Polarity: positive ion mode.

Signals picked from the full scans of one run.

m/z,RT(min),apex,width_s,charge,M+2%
524.184,2.91,4.1e0,6,-,-
145.930,2.92,1.5e1,6,-,-
335.106,2.93,1.8e1,3,-,-
179.076,2.93,3.0e0,4,-,-
229.156,2.94,1.0e1,3,-,-
116.078,2.94,3.0e0,7,-,-
186.964,2.96,2.4e1,7,-,-
111.019,2.97,2.1e1,6,-,-
158.005,2.97,1.7e1,9,-,-
102.013,2.97,6.4e0,8,-,-
135.098,2.98,4.1e0,2,-,-
102.096,2.98,5.1e0,4,-,-
124.961,2.98,4.1e0,4,-,-
129.948,2.99,5.5e0,4,-,-
130.011,3.00,8.1e0,4,-,-
110.016,3.00,8.0e0,14,-,-
171.992,3.01,7.1e0,11,-,-
461.225,3.01,4.1e0,4,-,-
142.959,3.03,3.0e0,3,-,-
102.091,3.04,8.1e0,5,-,-
126.962,3.04,7.1e0,3,-,-
143.956,3.05,1.2e1,4,-,-
202.958,3.05,3.0e0,5,-,-
111.023,3.06,1.9e1,4,-,-
129.958,3.06,5.5e0,6,-,-
160.967,3.06,3.0e0,6,-,-
112.514,3.07,5.1e0,4,-,-
156.966,3.08,1.2e1,5,-,-
117.960,3.09,3.1e0,4,-,-
236.157,3.09,9.6e0,3,-,-
185.993,3.09,4.1e0,4,-,-
112.012,3.11,1.2e1,4,-,-
184.985,3.11,7.2e0,5,-,-
130.011,3.11,4.1e0,4,-,-
131.966,3.11,3.0e0,6,-,-
157.082,3.13,1.2e1,5,-,-
265.156,3.14,9.4e0,3,-,-
459.223,3.15,6.1e0,4,-,-
102.126,3.15,3.0e0,4,-,-
130.007,3.16,6.1e0,4,-,-
127.974,3.16,4.1e0,5,-,-
167.987,3.16,2.0e0,3,-,-
131.972,3.17,5.1e0,4,-,-
100.009,3.18,3.0e0,3,-,-
130.069,3.20,1.2e1,3,-,-
100.512,3.20,7.1e0,5,-,-
307.085,3.20,2.0e0,5,-,-
474.230,3.21,2.0e0,4,-,-
155.004,3.22,7.1e0,4,-,-
165.059,3.22,7.1e0,3,-,-
307.177,3.24,3.7e1,4,-,-
149.021,3.25,3.0e0,4,-,-
156.971,3.26,7.1e0,6,-,-
145.933,3.26,1.8e1,3,-,-
297.076,3.27,3.0e0,3,-,-
111.020,3.29,3.3e1,5,-,-
112.017,3.29,1.7e1,2,-,-
114.970,3.29,1.3e1,3,-,-
156.956,3.29,5.1e0,4,-,-
193.928,3.32,5.1e0,6,-,-
172.000,3.33,1.1e1,3,-,-
100.503,3.33,6.1e0,4,-,-
174.061,3.33,4.1e0,4,-,-
186.958,3.34,3.5e1,9,-,-
111.983,3.34,1.6e1,11,-,-
112.020,3.34,1.2e1,3,-,-
117.969,3.34,5.1e0,4,-,-
131.967,3.34,4.1e0,3,-,-
446.215,3.37,4.1e0,5,-,-
100.513,3.37,7.1e0,3,-,-
599.169,3.38,2.1e1,3,-,-
110.018,3.38,1.2e1,4,-,-
186.962,3.39,2.9e1,4,1,-
156.967,3.41,1.1e1,6,-,-
145.930,3.41,1.0e1,4,-,-
275.889,3.41,5.1e0,3,-,-
743.209,3.42,8.1e0,7,-,-
596.160,3.42,4.1e0,4,-,-
125.986,3.42,3.2e0,3,-,-
130.008,3.42,6.5e0,3,-,-
102.011,3.43,7.1e0,8,-,-
186.959,3.47,3.1e1,13,-,-
111.020,3.47,2.9e1,15,-,-
787.247,3.47,1.6e1,5,-,-
113.018,3.48,5.1e0,5,-,-
423.218,3.48,3.0e0,4,-,-
143.961,3.50,5.1e0,3,-,-
115.969,3.52,1.0e1,6,-,-
114.967,3.52,7.1e0,7,-,-
437.195,3.52,5.1e0,5,-,-
457.112,3.54,2.2e1,3,-,-
158.006,3.54,1.4e1,9,-,-
115.963,3.54,1.0e1,3,-,-
169.980,3.55,1.5e1,3,-,-
112.015,3.55,1.4e1,4,-,-
139.029,3.55,4.1e0,6,-,-
139.992,3.58,5.1e0,4,-,-
127.042,3.58,2.0e0,4,-,-
547.582,3.59,4.1e0,4,-,-
598.167,3.59,9.1e0,4,-,-
